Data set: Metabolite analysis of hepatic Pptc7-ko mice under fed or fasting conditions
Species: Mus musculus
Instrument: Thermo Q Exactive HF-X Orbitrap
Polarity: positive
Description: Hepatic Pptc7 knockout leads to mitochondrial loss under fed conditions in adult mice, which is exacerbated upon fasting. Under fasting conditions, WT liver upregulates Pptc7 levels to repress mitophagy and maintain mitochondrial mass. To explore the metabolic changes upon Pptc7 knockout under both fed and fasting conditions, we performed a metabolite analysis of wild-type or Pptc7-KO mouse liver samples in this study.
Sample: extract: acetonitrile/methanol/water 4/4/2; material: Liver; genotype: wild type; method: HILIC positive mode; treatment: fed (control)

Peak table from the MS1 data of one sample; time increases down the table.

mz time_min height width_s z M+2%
445.2018 0.47 3.7e6 2 - -
361.3310 0.47 3.5e6 3 - -
336.3115 0.47 3.3e6 2 - -
392.2539 0.48 1.2e7 3 - -
435.2172 0.48 7.1e6 2 - -
359.0879 0.48 5.6e6 3 - -
376.2593 0.49 3.9e9 3 1 3
393.2857 0.49 2.1e9 3 1 3
773.4932 0.49 2.9e8 3 1 13
751.5113 0.49 2.7e8 3 1 12
768.5379 0.49 2.0e8 3 1 11
789.4667 0.49 3.3e7 3 1 19
421.3169 0.49 2.6e7 6 1 -
407.3013 0.49 2.5e7 4 1 -
434.3119 0.49 1.4e7 3 1 -
239.1177 0.49 1.3e7 3 - -
489.3179 0.49 6.8e6 6 1 -
376.7304 0.49 6.5e6 4 - -
291.1931 0.49 5.8e6 3 - -
395.2019 0.49 5.0e6 2 - -
463.3273 0.49 3.6e6 4 - -
398.2410 0.50 4.8e8 4 1 3
338.3414 0.50 2.0e8 2 1 -
414.2149 0.50 1.6e8 4 - -
485.2896 0.50 2.5e7 2 1 -
283.0568 0.50 1.6e7 2 - -
502.3161 0.50 1.2e7 2 - -
446.2802 0.50 5.3e6 3 - -
375.7823 0.50 4.8e6 3 - -
447.2865 0.50 4.7e6 3 - -
823.5476 0.50 3.9e6 2 - -
713.5932 0.50 3.6e6 2 - -
352.3208 0.51 7.1e7 2 1 -
336.3258 0.51 5.3e7 2 1 -
354.3364 0.51 3.2e7 2 - -
547.5194 0.51 2.2e7 3 1 -
291.2164 0.51 1.4e7 2 - -
350.3052 0.51 1.2e7 3 1 -
368.3155 0.51 1.1e7 2 - -
413.3233 0.51 9.2e6 3 - -
422.3833 0.51 8.4e6 2 - -
391.3415 0.51 7.4e6 4 - -
427.3389 0.51 7.0e6 2 - -
308.2429 0.51 5.3e6 2 - -
405.3575 0.51 5.1e6 3 - -
313.1983 0.51 4.9e6 2 - -
319.2994 0.51 3.8e6 3 - -
334.3102 0.51 3.7e6 2 - -
242.1538 0.52 1.7e8 3 1 2
210.1276 0.52 2.1e7 2 - -
471.3653 0.52 1.5e7 2 - -
380.3365 0.52 1.0e7 2 - -
408.3676 0.52 9.8e6 4 - -
363.3103 0.52 8.4e6 2 - -
291.2528 0.52 6.4e6 2 - -
385.2920 0.52 6.1e6 2 - -
370.3316 0.52 5.2e6 4 - -
432.2377 0.52 6.4e8 3 1 4
119.0857 0.52 2.4e8 3 1 -
281.1381 0.52 1.1e8 3 1 2
135.0804 0.52 9.6e7 3 1 -
452.3943 0.52 2.9e7 2 1 -
457.3493 0.52 1.9e7 2 - -
466.4098 0.52 1.9e7 2 1 -
295.1175 0.52 1.9e7 3 1 -
91.0547 0.52 1.7e7 3 - -
491.4571 0.52 1.7e7 3 1 -
343.2773 0.52 1.1e7 2 - -
443.3340 0.52 1.0e7 2 - -
133.0647 0.52 9.3e6 3 - -
435.3678 0.52 7.0e6 2 - -
118.0653 0.52 6.6e6 3 - -
132.0808 0.52 5.5e6 3 - -
413.1954 0.52 4.5e6 3 - -
176.1069 0.52 4.4e6 3 - -
439.3824 0.52 3.8e6 2 - -
415.7582 0.52 3.8e6 3 - -
473.3245 0.52 3.5e6 2 - -
414.6574 0.52 3.3e6 2 - -
415.2112 0.53 2.1e9 3 1 4
437.1930 0.53 2.0e8 3 1 4
453.1669 0.53 1.1e8 3 1 6
212.0197 0.53 1.1e8 3 1 9
846.4418 0.53 9.0e7 3 1 15
531.2738 0.53 6.5e7 2 1 9
424.3628 0.53 4.1e7 2 1 -
429.3181 0.53 2.8e7 2 1 -
397.2007 0.53 2.4e7 3 - -
851.3974 0.53 2.0e7 3 1 18
812.4452 0.53 1.6e7 3 1 -
107.0859 0.53 1.6e7 3 1 -
258.2062 0.53 1.3e7 2 1 -
407.3363 0.53 1.0e7 2 - -
548.3004 0.53 7.0e6 4 - -
556.3056 0.53 6.8e6 2 - -
352.3066 0.53 5.5e6 2 - -
355.3308 0.53 5.4e6 2 - -
446.2527 0.53 4.9e6 3 - -
263.1275 0.53 4.8e6 3 - -
147.0651 0.53 4.2e6 3 - -
867.3706 0.53 4.0e6 3 1 42
105.0702 0.53 4.0e6 3 - -
473.2639 0.53 3.9e6 3 - -
460.2685 0.53 3.8e6 3 - -
553.2560 0.53 3.6e6 2 - -
129.0547 0.53 3.3e6 3 - -
496.4204 0.54 3.0e7 2 1 -
510.4362 0.54 2.1e7 2 1 -
482.4046 0.54 1.5e7 2 1 -
501.3758 0.54 1.4e7 2 1 -
488.3582 0.54 1.2e7 2 - -
387.1798 0.54 1.1e7 2 1 -
515.3922 0.54 9.6e6 3 - -
250.1777 0.54 7.9e6 3 - -
487.3600 0.54 6.9e6 2 - -
493.3130 0.54 6.6e6 2 - -
145.1223 0.54 6.4e6 2 - -
404.2064 0.54 4.1e6 2 - -
207.1590 0.55 2.6e8 2 1 -
224.1855 0.55 8.1e7 2 1 -
229.1409 0.55 5.3e7 2 1 -
468.3892 0.55 4.9e7 2 1 -
151.0964 0.55 2.9e7 2 - -
473.3445 0.55 2.2e7 2 - -
442.3372 0.55 1.3e7 2 - -
387.1929 0.55 1.1e7 2 - -
133.0860 0.55 1.0e7 2 - -
245.1148 0.55 9.8e6 2 - -
256.2268 0.55 8.6e6 3 1 -
89.0602 0.55 8.4e6 2 - -
130.0863 0.55 6.7e6 2 - -
228.1957 0.56 2.0e8 3 1 1
251.1851 0.56 1.4e8 2 1 -
268.2116 0.56 5.7e7 2 1 6
384.2952 0.56 5.5e7 2 - -
389.2506 0.56 4.1e7 2 - -
367.2688 0.56 3.7e7 2 - -
273.1670 0.56 2.6e7 2 - -
540.4465 0.56 1.9e7 3 - -
532.3845 0.56 1.6e7 2 - -
554.4623 0.56 1.4e7 2 1 -
344.3157 0.56 1.1e7 2 - -
214.1800 0.56 1.1e7 4 1 -
255.2065 0.56 1.1e7 2 - -
526.4314 0.56 1.1e7 2 - -
211.1691 0.56 9.6e6 3 - -
193.1587 0.56 9.0e6 3 - -
138.0913 0.56 7.9e6 2 - -
175.1481 0.56 5.9e6 3 - -
517.3706 0.56 5.6e6 2 - -
95.0860 0.56 4.9e6 3 - -
238.2163 0.56 3.8e6 2 - -
309.2269 0.57 6.9e7 2 - -
512.4157 0.57 3.5e7 2 1 -
576.4109 0.57 1.5e7 2 1 -
326.2535 0.57 1.4e7 2 - -
584.4731 0.57 1.3e7 2 1 -
244.2270 0.57 1.3e7 2 1 -
465.4049 0.57 1.2e7 2 - -
598.4886 0.57 9.9e6 2 - -
459.3556 0.57 8.2e6 2 - -
570.4572 0.57 6.5e6 2 - -
242.2113 0.57 3.9e6 3 - -
109.1015 0.57 3.6e6 2 - -
216.1958 0.57 1.3e8 2 1 -
437.3736 0.57 8.0e7 2 1 -
556.4419 0.57 1.4e7 2 1 -
230.2114 0.57 1.2e7 2 - -
181.1586 0.57 9.3e6 2 - -
423.3577 0.57 8.1e6 2 - -
620.4369 0.57 7.7e6 2 1 -
381.3109 0.57 7.5e6 2 - -
600.4677 0.57 6.9e6 2 - -
409.3423 0.57 6.6e6 2 - -
199.1692 0.57 6.2e6 2 - -
163.1481 0.57 6.2e6 2 - -
506.2745 0.57 4.8e6 2 - -
628.4991 0.57 4.7e6 2 - -
453.3686 0.57 4.2e6 3 - -
285.2535 0.57 3.4e6 2 - -
226.1800 0.58 5.8e7 2 1 -
244.1906 0.58 4.9e7 3 1 -
198.1852 0.58 2.4e7 2 - -
627.5344 0.58 2.2e7 2 1 -
114.0916 0.58 1.7e7 2 - -
385.2735 0.58 1.4e7 2 1 -
496.2720 0.58 9.3e6 2 1 -
464.2828 0.58 8.6e6 2 1 -
246.1521 0.58 8.3e6 2 - -
599.5033 0.58 7.2e6 2 - -
212.1644 0.58 6.5e6 2 - -
575.5032 0.58 6.4e6 2 - -
359.2359 0.58 5.7e6 2 - -
240.1956 0.58 5.7e6 2 - -
531.3091 0.58 4.9e6 2 - -
836.5437 0.58 4.7e6 3 1 -
887.5635 0.58 3.9e6 2 1 20
514.2833 0.58 3.9e6 2 - -
272.0407 0.58 3.7e6 2 - -
339.2891 0.58 3.5e6 2 - -
